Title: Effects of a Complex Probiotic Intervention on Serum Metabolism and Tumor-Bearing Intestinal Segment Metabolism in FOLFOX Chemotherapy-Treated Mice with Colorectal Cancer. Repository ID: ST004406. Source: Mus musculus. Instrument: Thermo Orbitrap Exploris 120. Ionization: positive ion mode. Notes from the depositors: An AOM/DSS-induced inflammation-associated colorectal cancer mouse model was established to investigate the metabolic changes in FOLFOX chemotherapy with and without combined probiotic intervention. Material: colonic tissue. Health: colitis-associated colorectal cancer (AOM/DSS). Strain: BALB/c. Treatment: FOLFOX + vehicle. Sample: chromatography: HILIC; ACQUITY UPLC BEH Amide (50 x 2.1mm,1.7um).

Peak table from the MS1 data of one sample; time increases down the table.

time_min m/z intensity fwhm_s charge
3.18 277.827 2.7e5 12 -
3.18 199.001 2.5e5 13 -
3.19 156.149 3.7e5 14 -
3.19 259.140 3.1e5 4 -
3.19 186.112 2.7e5 4 -
3.19 191.081 2.4e5 3 -
3.19 276.065 2.2e5 7 -
3.20 184.090 2.0e6 3 1
3.20 283.062 1.9e6 3 1
3.20 112.087 1.8e6 14 1
3.20 199.119 1.3e6 4 1
3.20 104.071 1.1e6 6 -
3.20 75.055 9.7e5 10 -
3.20 140.002 8.5e5 12 -
3.20 228.080 6.5e5 3 -
3.20 127.097 5.8e5 8 -
3.20 117.102 4.1e5 14 -
3.20 127.123 3.5e5 10 -
3.20 174.112 3.1e5 8 -
3.20 120.065 3.0e5 3 -
3.20 100.076 2.4e5 8 -
3.20 157.097 2.3e5 6 -
3.20 362.109 2.2e5 3 -
3.21 173.103 2.7e6 7 1
3.21 118.086 2.3e6 10 -
3.21 70.065 2.0e6 13 1
3.21 143.081 1.1e6 3 -
3.21 171.149 8.7e5 13 1
3.21 298.813 8.3e5 12 -
3.21 120.011 8.3e5 4 -
3.21 207.097 6.7e5 3 -
3.21 229.155 5.2e5 8 -
3.21 99.092 4.5e5 8 -
3.21 195.881 4.4e5 12 -
3.21 274.274 4.2e5 12 1
3.21 225.207 3.8e5 8 1
3.21 375.199 3.2e5 6 -
3.21 124.024 3.2e5 10 -
3.21 90.091 2.7e5 8 -
3.21 294.181 2.4e5 3 -
3.21 300.811 2.3e5 10 -
3.22 109.076 2.2e6 7 1
3.22 83.060 2.1e6 10 1
3.22 230.186 7.1e5 5 -
3.22 84.081 3.8e5 8 -
3.22 216.868 3.7e5 10 -
3.22 172.072 2.9e5 3 -
3.22 102.128 2.2e5 12 -
3.22 167.048 2.2e5 12 -
3.24 241.155 2.3e6 12 1
3.24 165.051 1.5e6 12 -
3.24 97.076 7.8e5 8 -
3.24 245.161 6.9e5 4 -
3.24 216.123 6.2e5 3 -
3.24 205.118 2.5e5 8 -
3.24 111.055 2.3e5 7 -
3.24 151.061 2.2e5 14 -
3.25 74.096 1.2e6 10 -
3.25 320.163 5.9e5 3 -
3.25 88.112 4.0e5 9 -
3.25 146.980 3.6e5 6 -
3.25 150.058 2.8e5 10 -
3.25 260.944 2.2e5 3 -
3.26 147.076 2.6e6 4 1
3.26 121.105 1.8e6 9 1
3.26 292.175 1.7e6 4 -
3.26 145.108 1.4e6 7 1
3.26 128.071 1.1e6 5 -
3.26 215.139 8.2e5 6 -
3.26 144.982 8.2e5 7 -
3.26 162.899 5.1e5 8 -
3.26 162.112 4.9e5 6 -
3.26 160.108 4.2e5 4 -
3.26 315.177 4.0e5 3 -
3.26 152.071 3.1e5 7 -
3.26 189.179 3.0e5 13 -
3.26 114.055 2.4e5 7 -
3.26 207.014 2.4e5 2 -
3.26 136.062 2.2e5 7 -
3.27 103.050 1.5e6 3 -
3.27 72.081 1.4e6 8 -
3.27 276.167 1.4e6 3 -
3.27 78.956 1.1e6 3 -
3.27 317.193 1.0e6 7 1
3.27 89.107 1.0e6 8 -
3.27 288.203 9.5e5 4 -
3.27 213.123 6.9e5 5 -
3.27 182.092 6.4e5 2 -
3.27 86.096 3.8e5 10 -
3.27 258.145 3.3e5 2 -
3.27 200.894 3.2e5 3 -
3.27 273.108 3.0e5 3 -
3.27 190.098 2.9e5 8 -
3.27 173.071 2.5e5 9 -
3.27 269.161 2.4e5 12 -
3.27 310.176 2.3e5 6 -
3.27 331.209 2.3e5 3 -
3.28 144.927 2.6e6 3 -
3.28 232.165 1.5e6 3 -
3.28 357.225 3.4e5 3 -
3.28 193.126 2.9e5 3 -
3.28 99.055 2.2e5 6 -
3.29 361.979 2.3e6 3 -
3.29 380.875 1.7e6 2 -
3.29 174.011 1.2e6 3 -
3.29 120.966 4.0e5 7 -
3.30 202.969 1.7e6 5 -
3.30 254.147 1.1e6 3 -
3.30 648.891 1.1e6 6 -
3.30 533.910 8.8e5 3 -
3.30 308.934 8.8e5 5 -
3.30 242.962 7.9e5 5 -
3.30 390.937 7.2e5 5 -
3.30 628.888 6.8e5 7 -
3.30 294.938 6.5e5 7 -
3.30 317.924 6.4e5 9 -
3.30 710.890 5.4e5 7 -
3.30 734.851 5.0e5 8 -
3.30 90.977 4.0e5 5 -
3.30 378.921 4.0e5 7 -
3.30 670.874 3.8e5 7 -
3.30 272.957 2.8e5 5 -
3.32 567.992 2.9e6 3 -
3.32 509.949 2.6e6 3 -
3.32 704.953 2.6e6 3 -
3.32 472.997 2.6e6 3 -
3.32 866.981 2.6e6 2 -
3.32 458.945 2.6e6 5 -
3.32 579.969 2.6e6 2 -
3.32 520.919 2.5e6 5 1
3.32 544.034 2.5e6 3 -
3.32 390.994 2.4e6 4 -
3.32 728.914 2.2e6 3 -
3.32 646.912 2.2e6 4 -
3.32 376.942 2.1e6 6 -
3.32 518.966 2.1e6 5 -
3.32 786.955 2.1e6 3 -
3.32 586.891 2.0e6 5 -
3.32 254.982 1.8e6 4 -
3.32 550.949 1.8e6 2 -
3.32 668.895 1.8e6 4 -
3.32 750.897 1.7e6 2 -
3.32 366.975 1.7e6 4 -
3.32 602.922 1.6e6 5 -
3.32 542.927 1.6e6 5 -
3.32 649.998 1.6e6 3 -
3.32 144.985 1.6e6 5 -
3.32 624.930 1.6e6 5 -
3.32 673.956 1.5e6 3 -
3.32 626.037 1.5e6 3 -
3.32 615.913 1.4e6 3 -
3.32 146.019 1.4e6 6 -
3.32 890.941 1.3e6 2 -
3.32 706.932 1.3e6 3 -
3.32 564.909 1.2e6 6 -
3.32 603.930 1.2e6 2 -
3.32 832.899 1.2e6 2 -
3.32 660.964 1.2e6 3 -
3.32 520.945 1.1e6 5 -
3.32 448.978 1.1e6 3 -
3.32 755.960 1.1e6 3 -
3.32 730.894 1.1e6 5 -
3.32 788.936 1.1e6 3 -
3.32 482.906 9.8e5 7 -
3.32 492.908 9.0e5 3 -
3.32 270.978 8.9e5 5 -
3.32 228.021 8.8e5 3 -
3.32 468.946 8.1e5 3 -
3.32 742.968 8.0e5 2 -
3.32 870.940 7.9e5 3 -
3.32 418.989 6.9e5 2 -
3.32 708.914 6.8e5 5 -
3.32 812.896 6.3e5 3 -
3.32 610.853 5.8e5 6 -
3.32 336.986 5.6e5 4 -
3.32 172.979 5.2e5 4 -
3.32 732.874 5.1e5 8 -
3.32 135.003 5.1e5 5 -
3.32 472.940 4.8e5 3 -
3.32 299.009 4.4e5 3 -
3.32 790.916 4.1e5 5 -
3.32 271.973 3.1e5 4 -
3.33 177.038 2.5e6 3 -
3.33 633.979 2.1e6 3 -
3.33 192.014 1.5e6 3 -
3.33 611.996 1.3e6 3 -
3.33 693.998 1.1e6 3 -
3.33 715.983 1.1e6 3 -
3.33 776.001 8.7e5 2 -
3.33 172.030 6.9e5 3 -
3.33 588.035 5.9e5 3 -
3.33 777.980 5.4e5 3 -
3.34 551.975 2.6e6 3 -
3.34 155.056 2.4e6 3 -
3.34 328.035 2.3e6 3 -
3.34 137.051 2.3e6 3 -
3.34 529.993 1.7e6 3 -
3.34 469.972 1.6e6 4 -
3.34 435.056 1.3e6 3 -
3.34 447.990 1.1e6 3 -
3.34 410.038 8.8e5 3 -
3.34 492.042 6.9e5 2 -
3.34 695.978 6.5e5 3 -
3.34 104.985 6.2e5 6 -
3.34 365.987 5.3e5 3 -
3.34 531.972 5.0e5 3 -
3.34 325.184 4.8e5 3 -
3.34 318.925 2.3e5 9 -
3.35 104.995 2.8e6 5 -
3.35 387.969 2.5e6 4 -
3.35 133.074 1.9e6 3 -
3.35 246.032 1.3e6 3 -
3.35 460.924 1.1e6 6 -
3.35 104.998 1.1e6 5 -
3.35 449.969 8.4e5 4 -
3.35 493.933 6.1e5 4 -
3.35 251.952 5.4e5 7 -
3.35 511.970 5.0e5 3 -
3.35 617.933 3.7e5 4 -
3.36 116.082 2.0e6 3 -
3.36 626.910 8.2e5 6 -
3.36 269.994 5.3e5 3 -
3.36 471.952 5.1e5 4 -
3.36 427.963 4.7e5 4 -
3.36 266.923 2.9e5 10 -
3.36 106.971 2.2e5 11 -
3.37 400.903 2.2e6 6 -
3.37 504.888 2.2e6 7 -
3.37 484.885 1.2e6 5 -
3.37 462.903 1.0e6 6 -
3.37 524.904 7.6e5 5 -
3.37 309.986 7.6e5 5 -
3.37 544.881 7.0e5 8 -
3.37 544.907 6.9e5 8 -
3.37 296.918 6.8e5 7 -
3.37 566.889 6.3e5 7 -
3.37 522.925 5.8e5 8 -
3.37 588.871 5.2e5 8 -
3.37 595.952 4.1e5 4 -
3.37 672.852 3.7e5 4 -
3.37 533.952 3.7e5 4 -
3.37 391.989 3.4e5 5 -
3.37 712.871 3.2e5 5 -
3.37 876.875 2.8e5 8 -
3.37 878.857 2.7e5 4 -
3.37 818.834 2.2e5 4 -
3.38 176.128 2.6e6 5 -
3.38 486.865 2.0e6 6 1
3.38 266.098 1.7e6 3 -
3.38 570.847 1.7e6 5 1
3.38 462.878 1.5e6 5 -
3.38 676.811 1.3e6 5 -
3.38 508.846 1.2e6 5 -
3.38 464.883 1.1e6 5 -
3.38 345.200 9.6e5 3 -
3.38 528.849 8.5e5 6 -
3.38 506.867 7.4e5 5 -
3.38 125.021 7.3e5 3 -
3.38 650.871 6.5e5 8 -
3.38 486.840 6.4e5 6 -
3.38 380.899 6.0e5 6 -
3.38 590.850 5.6e5 5 -
3.38 568.842 5.2e5 3 -
3.38 674.833 4.2e5 5 -
3.38 798.832 4.1e5 5 -
3.38 780.799 4.0e5 4 -
3.38 796.853 3.4e5 4 -
3.38 880.836 3.4e5 4 -
3.38 636.792 3.1e5 5 -
3.38 120.106 2.3e5 9 -
3.38 198.070 2.3e5 7 -
3.39 424.864 2.5e6 5 -
3.39 446.846 2.2e6 6 -
3.39 800.811 1.1e6 4 -
3.39 592.829 1.0e6 5 -
3.39 546.886 8.6e5 6 -
3.39 568.868 8.3e5 5 -
3.39 530.829 7.2e5 5 -
3.39 614.811 6.7e5 5 -
3.39 906.775 6.4e5 4 -
3.39 968.777 6.4e5 4 -
3.39 1052.758 5.4e5 4 -
3.39 247.004 4.9e5 7 -
3.39 882.815 4.8e5 4 -
3.39 760.793 4.6e5 5 -
3.39 990.758 4.4e5 4 -
3.39 782.775 4.1e5 5 -
3.39 904.796 3.9e5 3 -
3.39 778.829 3.8e5 4 -
3.39 344.984 3.4e5 9 -
3.39 1136.741 3.3e5 4 -
3.39 864.783 3.2e5 3 -
3.39 441.891 2.9e5 6 -
3.39 426.988 2.7e5 6 -
3.39 926.783 2.7e5 3 -
3.39 608.887 2.6e5 5 -
3.39 250.940 2.6e5 6 -
3.39 720.775 2.5e5 4 -
3.39 1050.782 2.5e5 3 -
3.39 85.029 2.4e5 3 -
3.39 791.791 2.4e5 3 -
3.40 402.882 2.3e6 5 -
3.40 318.900 1.8e6 7 -
3.40 632.848 1.5e6 5 -
3.40 548.865 1.4e6 5 -
3.40 654.830 1.4e6 5 1
3.40 716.830 1.3e6 5 1
3.40 526.883 1.1e6 6 -
3.40 630.868 9.4e5 5 -
3.40 252.928 8.4e5 5 -
3.40 822.793 8.4e5 5 -
3.40 652.849 7.4e5 6 -
3.40 552.811 7.2e5 5 -
3.40 884.793 7.1e5 5 1
3.40 250.892 7.0e5 11 -
3.40 319.895 6.8e5 10 -
3.40 738.811 6.7e5 5 -
3.40 698.794 5.9e5 5 -
3.40 358.892 5.7e5 3 -
3.40 196.980 5.5e5 3 -
3.40 736.832 4.9e5 5 -
3.40 694.847 4.8e5 5 -
3.40 356.856 4.7e5 9 -
3.40 332.895 4.3e5 9 -
3.40 236.972 4.1e5 3 -
3.40 329.007 4.0e5 11 -
3.40 966.796 3.3e5 3 -
3.40 302.944 3.2e5 3 -
3.40 928.758 3.0e5 3 -
3.40 1074.739 3.0e5 3 -
3.40 714.850 2.9e5 4 -
3.40 692.867 2.7e5 3 -
3.40 895.784 2.6e5 3 -
3.40 612.832 2.3e5 5 -
3.40 212.936 2.2e5 5 -
3.42 208.938 4.8e5 6 -
3.42 610.865 4.3e5 2 -
3.42 411.010 3.7e5 5 -
3.42 396.849 2.1e5 9 -
3.43 357.980 7.5e5 3 -
3.43 290.884 6.7e5 10 -
3.43 359.888 3.8e5 9 -
3.43 262.982 3.7e5 10 -
3.43 375.957 3.6e5 6 -
3.44 425.859 2.5e5 9 -
3.44 144.985 2.1e5 3 -
3.45 144.102 3.0e6 3 -
3.45 331.932 2.2e6 4 -
3.45 437.896 7.8e5 4 -
3.45 160.133 5.4e5 7 -
3.45 453.927 4.7e5 3 -
3.45 415.914 4.1e5 3 -
3.45 241.999 3.8e5 3 -
3.45 539.915 3.4e5 3 -
3.45 477.888 3.2e5 3 -
3.45 499.897 3.0e5 3 -
3.45 210.133 2.9e5 10 -
3.45 645.878 2.8e5 3 -
3.45 519.899 2.8e5 3 -
3.45 477.914 2.6e5 3 -
3.45 186.149 2.4e5 3 -
3.45 174.148 2.3e5 3 -
3.45 583.879 2.2e5 3 -
3.46 116.082 2.0e6 6 1
3.46 204.123 1.5e6 15 -
3.46 265.960 1.3e6 4 -
3.46 307.970 1.1e6 3 -
3.46 371.924 1.1e6 3 -
3.46 133.074 1.1e6 7 -
3.46 347.963 1.0e6 3 -
3.46 230.124 6.5e5 9 -
3.46 413.935 6.4e5 3 -
3.46 246.156 6.1e5 8 -
3.46 202.006 6.1e5 3 -
3.46 274.187 5.6e5 3 -
3.46 288.203 5.5e5 3 -
3.46 118.061 5.4e5 9 -
3.46 389.974 3.7e5 3 -
3.46 159.996 3.3e5 3 -
3.46 225.968 3.1e5 3 -
3.46 495.938 2.4e5 3 -
3.46 350.938 2.2e5 4 -
3.46 127.123 2.2e5 14 -
3.47 130.097 1.4e6 12 -
3.47 332.193 9.6e5 3 -
3.47 76.039 6.8e5 5 -
3.47 160.097 5.2e5 13 -
3.47 176.103 3.4e5 5 -
3.47 248.149 3.2e5 11 -
3.47 347.204 2.6e5 9 -
3.47 207.035 2.5e5 2 -
3.47 109.076 2.2e5 8 -
3.47 163.071 2.2e5 3 -
3.48 190.144 2.1e6 3 1
3.48 99.055 1.6e6 4 -
3.48 85.132 7.0e5 13 -
3.48 102.066 5.4e5 7 -
3.48 125.082 5.3e5 6 -
3.48 464.262 4.3e5 3 -
3.48 119.118 4.0e5 8 -
